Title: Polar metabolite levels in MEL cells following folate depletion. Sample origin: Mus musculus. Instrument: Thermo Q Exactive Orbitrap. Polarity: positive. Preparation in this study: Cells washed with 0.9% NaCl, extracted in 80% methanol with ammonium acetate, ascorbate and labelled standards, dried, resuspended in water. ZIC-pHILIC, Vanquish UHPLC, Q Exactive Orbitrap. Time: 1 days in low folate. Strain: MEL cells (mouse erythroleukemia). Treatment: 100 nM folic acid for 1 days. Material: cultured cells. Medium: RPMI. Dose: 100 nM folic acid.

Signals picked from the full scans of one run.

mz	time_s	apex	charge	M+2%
418.871	1139	1.5e5	-	-
440.829	1139	1.1e5	-	-
279.094	1139	7.9e4	-	-
360.922	1139	7.8e4	-	-
480.821	1139	1.6e5	-	-
655.330	1140	4.2e5	-	-
91.743	1140	2.9e5	-	-
834.283	1140	2.1e5	-	-
613.839	1140	2.1e5	-	-
801.311	1140	1.9e5	-	-
128.941	1140	1.8e5	-	-
540.849	1140	1.8e5	-	-
128.966	1140	1.8e5	-	-
467.843	1140	1.3e5	-	-
128.968	1140	1.3e5	-	-
290.883	1140	1.1e5	-	-
434.856	1140	7.4e4	-	-
234.929	1142	5.9e5	-	-
487.867	1142	5.9e5	-	-
234.077	1142	5.6e5	-	-
413.872	1142	5.5e5	-	-
465.886	1142	5.1e5	-	-
206.943	1142	2.4e5	-	-
666.821	1142	2.3e5	-	-
162.953	1142	2.3e5	-	-
168.940	1142	2.1e5	-	-
943.691	1142	2.0e5	-	-
292.920	1142	1.6e5	-	-
72.757	1142	1.5e5	-	-
531.815	1142	1.5e5	-	-
79.647	1142	1.4e5	-	-
70.754	1142	1.4e5	-	-
378.905	1142	1.3e5	-	-
356.855	1142	8.7e4	-	-
261.130	1142	8.0e4	-	-
251.944	1142	8.0e4	-	-
528.887	1142	2.6e5	-	-
444.850	1142	2.0e5	-	-
531.329	1142	1.1e5	-	-
709.782	1143	6.5e5	-	-
594.801	1143	6.1e5	-	-
128.992	1143	6.0e5	-	-
571.849	1143	5.7e5	1	-
815.747	1143	5.5e5	-	-
621.855	1143	4.8e5	-	-
531.832	1143	4.2e5	-	-
413.859	1143	3.9e5	-	-
426.868	1143	3.6e5	-	-
579.864	1143	3.5e5	-	-
413.265	1143	2.6e5	-	-
633.348	1143	2.6e5	-	-
447.347	1143	2.2e5	-	-
697.821	1143	2.0e5	-	-
759.821	1143	1.5e5	-	-
70.315	1143	1.3e5	-	-
214.090	1143	1.1e5	-	-
518.366	1143	7.9e4	-	-
519.820	1143	1.5e5	-	-
948.764	1145	6.1e5	-	-
442.900	1145	5.7e5	-	-
926.784	1145	5.7e5	-	-
778.828	1145	5.4e5	-	-
823.293	1145	5.2e5	-	-
509.850	1145	5.0e5	-	-
990.757	1145	4.8e5	-	-
837.727	1145	4.2e5	-	-
728.321	1145	4.2e5	-	-
644.339	1145	4.0e5	-	-
374.857	1145	3.7e5	-	-
846.744	1145	3.5e5	-	-
613.338	1145	3.5e5	-	-
274.925	1145	3.0e5	-	-
970.746	1145	2.9e5	-	-
678.769	1145	2.9e5	-	-
506.873	1145	2.8e5	-	-
896.283	1145	2.7e5	-	-
919.737	1145	2.7e5	-	-
979.764	1145	2.7e5	-	-
890.710	1145	2.6e5	-	-
542.321	1145	2.6e5	-	-
717.330	1145	2.5e5	-	-
929.759	1145	2.2e5	-	-
678.813	1145	2.1e5	-	-
382.904	1145	1.8e5	-	-
456.365	1145	1.8e5	-	-
359.921	1145	1.7e5	-	-
167.154	1145	1.6e5	-	-
82.089	1145	1.3e5	-	-
400.903	1145	1.3e5	-	-
491.759	1145	1.2e5	-	-
467.342	1145	1.0e5	-	-
360.890	1145	1.0e5	-	-
504.849	1145	1.0e5	-	-
316.906	1145	9.5e4	-	-
434.857	1145	7.6e4	-	-
475.873	1145	2.6e5	-	-
886.764	1146	7.5e5	-	-
583.810	1146	6.9e5	-	-
855.765	1146	6.8e5	-	-
398.884	1146	6.4e5	-	-
705.837	1146	6.1e5	-	-
848.719	1146	5.9e5	-	-
897.756	1146	5.8e5	-	-
517.864	1146	5.5e5	-	-
770.312	1146	5.4e5	2	-
954.684	1146	5.2e5	-	-
870.701	1146	4.9e5	-	-
739.312	1146	4.6e5	-	-
835.756	1146	4.3e5	-	-
250.948	1146	4.0e5	-	-
877.746	1146	3.9e5	-	-
675.338	1146	3.5e5	2	-
666.321	1146	3.4e5	-	-
908.745	1146	3.4e5	-	-
747.828	1146	3.2e5	-	-
750.301	1146	2.9e5	-	-
731.762	1146	2.7e5	-	-
918.266	1146	2.6e5	2	-
976.665	1146	2.6e5	-	-
466.886	1146	2.4e5	-	-
803.284	1146	2.2e5	-	-
72.758	1146	2.1e5	-	-
759.320	1146	2.1e5	-	-
960.256	1146	2.1e5	-	-
414.849	1146	2.0e5	-	-
307.895	1146	2.0e5	-	-
484.843	1146	2.0e5	-	-
250.891	1146	1.5e5	-	-
498.356	1146	1.5e5	-	-
319.894	1146	1.5e5	-	-
433.882	1146	1.4e5	-	-
170.096	1146	1.4e5	-	-
401.897	1146	1.2e5	-	-
425.365	1146	1.1e5	-	-
414.375	1146	9.3e4	-	-
466.841	1146	7.5e5	-	-
771.783	1147	7.6e5	-	-
950.738	1147	7.3e5	-	-
842.801	1147	7.2e5	-	-
169.949	1147	6.6e5	-	-
793.765	1147	5.4e5	-	-
762.766	1147	5.3e5	-	-
932.702	1147	5.0e5	-	-
316.920	1147	4.9e5	-	-
697.321	1147	4.8e5	-	-
751.773	1147	4.6e5	-	-
939.747	1147	4.4e5	-	-
317.915	1147	4.2e5	-	-
708.311	1147	4.1e5	-	-
781.302	1147	3.7e5	-	-
866.723	1147	3.0e5	-	-
885.294	1147	2.9e5	-	-
464.855	1147	2.6e5	-	-
688.302	1147	2.3e5	-	-
510.850	1147	2.2e5	-	-
868.729	1147	2.2e5	-	-
814.275	1147	2.1e5	-	-
357.908	1147	1.9e5	-	-
795.737	1147	1.9e5	-	-
463.872	1147	1.6e5	-	-
509.347	1147	1.5e5	-	-
75.200	1147	1.4e5	-	-
73.196	1147	1.3e5	-	-
73.195	1147	1.3e5	-	-
290.884	1147	1.3e5	-	-
524.836	1147	1.3e5	-	-
462.877	1147	1.3e5	-	-
77.642	1147	1.2e5	-	-
542.822	1147	1.2e5	-	-
487.365	1147	1.2e5	-	-
80.085	1147	1.0e5	-	-
329.890	1147	9.2e4	-	-
895.784	1149	7.5e5	-	-
711.754	1149	6.2e5	-	-
655.832	1149	5.8e5	-	-
404.886	1149	4.6e5	-	-
812.303	1149	4.0e5	-	-
876.277	1149	3.8e5	-	-
686.330	1149	3.8e5	-	-
689.773	1149	3.7e5	-	-
700.765	1149	3.7e5	-	-
128.905	1149	3.6e5	-	-
106.971	1149	3.5e5	-	-
381.903	1149	3.5e5	-	-
360.878	1149	3.3e5	-	-
854.793	1149	2.3e5	-	-
887.266	1149	2.3e5	-	-
532.832	1149	2.3e5	-	-
529.357	1149	2.3e5	-	-
907.275	1149	2.2e5	-	-
845.274	1149	2.0e5	-	-
827.739	1149	1.8e5	-	-
765.740	1149	1.7e5	-	-
938.776	1149	1.7e5	-	-
77.643	1149	1.5e5	-	-
500.329	1149	1.3e5	-	-
478.348	1149	1.1e5	-	-
292.141	1149	1.1e5	-	-
332.868	1149	7.3e4	-	-
466.855	1149	7.5e5	-	-
274.922	1149	1.9e5	-	-
414.269	1149	8.2e4	-	-
582.339	1150	3.5e5	-	-
128.936	1150	1.6e5	-	-
537.873	1150	1.5e5	-	-
442.875	1150	8.5e4	-	-
394.364	1150	7.1e4	-	-
403.885	1152	7.1e5	-	-
128.960	1152	6.8e5	-	-
663.847	1152	6.4e5	-	-
382.879	1152	5.4e5	-	-
128.993	1152	5.1e5	-	-
527.886	1152	4.9e5	-	-
907.776	1152	4.1e5	-	-
699.795	1152	4.0e5	-	-
615.814	1152	4.0e5	1	-
168.938	1152	3.8e5	-	-
549.868	1152	3.7e5	1	-
340.860	1152	3.3e5	-	-
128.963	1152	3.3e5	-	-
298.922	1152	3.1e5	-	-
488.868	1152	3.1e5	-	-
318.880	1152	2.1e5	-	-
722.777	1152	2.1e5	-	-
380.848	1152	2.1e5	-	-
644.839	1152	1.9e5	-	-
70.316	1152	1.8e5	-	-
292.876	1152	1.5e5	-	-
235.014	1152	1.4e5	-	-
752.273	1152	1.2e5	-	-
274.790	1152	1.1e5	-	-
319.895	1152	9.8e4	-	-
359.896	1152	9.3e4	-	-
334.865	1152	7.4e4	-	-
436.356	1152	1.1e5	2	-
937.775	1153	7.1e5	-	-
866.758	1153	6.6e5	-	-
625.802	1153	6.5e5	-	-
455.864	1153	5.9e5	-	-
477.846	1153	5.7e5	-	-
677.813	1153	4.5e5	-	-
554.814	1153	3.7e5	-	-
728.821	1153	3.5e5	-	-
854.293	1153	3.1e5	-	-
865.284	1153	3.1e5	2	-
677.311	1153	2.8e5	-	-
801.311	1153	2.3e5	-	-
102.974	1153	2.3e5	-	-
371.881	1153	2.2e5	-	-
591.357	1153	2.1e5	-	-
615.311	1153	1.9e5	-	-
423.879	1153	1.8e5	-	-
498.858	1153	1.7e5	-	-
467.357	1153	1.6e5	-	-
531.330	1153	1.5e5	-	-
784.778	1153	1.4e5	-	-
290.884	1153	1.3e5	-	-
274.885	1153	1.2e5	-	-
70.754	1153	1.2e5	-	-
77.643	1153	1.2e5	-	-
79.647	1153	1.2e5	-	-
261.130	1153	1.1e5	-	-
274.759	1153	1.1e5	-	-
352.899	1153	8.7e4	-	-
274.930	1153	6.6e4	-	-
529.844	1153	5.6e4	-	-
393.863	1154	6.7e5	-	-
320.904	1154	5.1e5	-	-
824.766	1154	4.7e5	-	-
170.950	1154	4.4e5	-	-
739.813	1154	4.1e5	-	-
444.873	1154	3.4e5	-	-
602.348	1154	3.4e5	2	-
834.284	1154	3.2e5	-	-
812.803	1154	2.9e5	-	-
719.303	1154	2.7e5	-	-
593.806	1154	2.2e5	-	-
805.759	1154	2.1e5	-	-
929.758	1154	2.1e5	-	-
660.778	1154	2.1e5	-	-
540.349	1154	1.7e5	-	-
489.339	1154	1.5e5	-	-
635.321	1154	1.5e5	-	-
520.338	1154	1.3e5	-	-
550.817	1154	1.3e5	-	-
360.890	1154	1.1e5	-	-
263.146	1154	9.9e4	-	-
316.188	1154	9.8e4	-	-
542.821	1154	9.7e4	-	-
740.784	1156	6.2e5	-	-
910.722	1156	6.0e5	-	-
128.914	1156	5.7e5	-	-
888.739	1156	4.4e5	-	-
959.756	1156	4.3e5	-	-
129.002	1156	3.6e5	-	-
234.902	1156	3.0e5	-	-
168.940	1156	2.9e5	-	-
378.879	1156	2.9e5	-	-
422.884	1156	2.8e5	-	-
128.963	1156	2.7e5	-	-
941.718	1156	2.7e5	-	-
356.913	1156	2.6e5	-	-
638.796	1156	2.4e5	-	-
783.776	1156	2.3e5	-	-
594.831	1156	1.9e5	-	-
529.357	1156	1.7e5	-	-
761.794	1156	1.6e5	-	-
518.366	1156	1.6e5	-	-
792.794	1156	1.5e5	-	-
70.754	1156	1.5e5	-	-
531.814	1156	1.4e5	-	-
467.843	1156	1.4e5	-	-
380.854	1156	1.4e5	-	-
498.830	1156	1.3e5	-	-
876.777	1156	1.2e5	-	-
235.038	1156	1.1e5	-	-
586.785	1156	1.1e5	-	-
251.944	1156	1.1e5	-	-
398.840	1156	9.6e4	-	-
275.062	1156	9.1e4	-	-
340.909	1156	9.0e4	-	-
275.034	1156	6.9e4	-	-
340.713	1156	6.7e4	-	-
274.890	1156	1.9e5	-	-
400.902	1156	1.3e5	-	-
212.032	1157	2.8e5	-	-
823.795	1157	2.7e5	-	-
128.970	1157	2.1e5	-	-
146.980	1157	1.4e5	-	-
843.302	1157	1.2e5	-	-
456.366	1157	8.3e4	-	-
292.920	1157	7.6e4	-	-
524.836	1157	6.3e4	-	-
91.743	1159	2.0e5	-	-
128.915	1160	4.1e5	-	-
274.897	1160	3.4e5	-	-
646.312	1160	8.9e4	-	-
319.894	1160	8.8e4	-	-
334.865	1160	8.7e4	-	-
440.828	1160	7.4e4	-	-
256.058	1160	5.8e4	-	-
129.002	1162	2.5e5	-	-
162.953	1162	2.1e5	-	-
750.302	1162	1.9e5	-	-
84.963	1162	1.4e5	-	-
217.104	1162	1.2e5	-	-
540.849	1162	8.4e4	-	-
528.834	1162	8.0e4	-	-
254.932	1162	7.3e4	-	-
464.844	1162	6.0e4	-	-
286.928	1163	2.4e5	-	-
312.907	1163	2.4e5	-	-
140.068	1163	1.1e5	-	-
550.869	1163	1.1e5	-	-
235.013	1163	1.0e5	-	-
340.854	1163	8.2e4	-	-
358.881	1163	8.1e4	-	-
498.357	1163	7.9e4	-	-
287.899	1163	7.1e4	-	-
433.882	1163	6.5e4	-	-
296.051	1163	5.6e4	-	-
316.905	1164	6.7e4	-	-
166.975	1166	9.2e4	-	-
399.346	1166	5.7e4	-	-
484.895	1167	4.4e5	-	-
206.943	1167	2.8e5	-	-
128.905	1167	2.0e5	-	-
127.969	1167	1.1e5	-	-
100.112	1167	8.4e4	-	-
292.908	1167	6.7e4	-	-
128.960	1169	2.9e5	-	-
136.950	1169	1.6e5	-	-
91.743	1169	9.0e4	-	-
84.964	1169	8.7e4	-	-
145.170	1169	5.7e4	-	-
162.929	1170	3.6e5	-	-
662.816	1170	6.4e4	-	-
128.995	1170	6.1e4	-	-
586.820	1172	1.4e5	-	-
674.747	1172	1.2e5	-	-
692.783	1172	1.1e5	-	-
714.766	1172	1.0e5	-	-
736.747	1172	7.3e4	-	-
217.104	1172	6.4e4	-	-
150.112	1172	6.1e4	-	-
462.820	1173	5.0e5	1	10
568.784	1173	2.9e5	-	-
502.812	1173	2.5e5	1	9
608.802	1173	1.4e5	-	-
630.783	1173	1.3e5	-	-
128.914	1173	1.3e5	-	-
564.839	1173	1.1e5	-	-
608.776	1173	1.0e5	-	-
96.957	1173	7.1e4	-	-
291.887	1173	5.6e4	-	-
226.180	1173	5.6e4	-	-
524.820	1173	1.6e5	-	-
440.838	1174	3.0e5	-	-
502.838	1174	1.8e5	-	-
546.803	1174	1.4e5	-	-
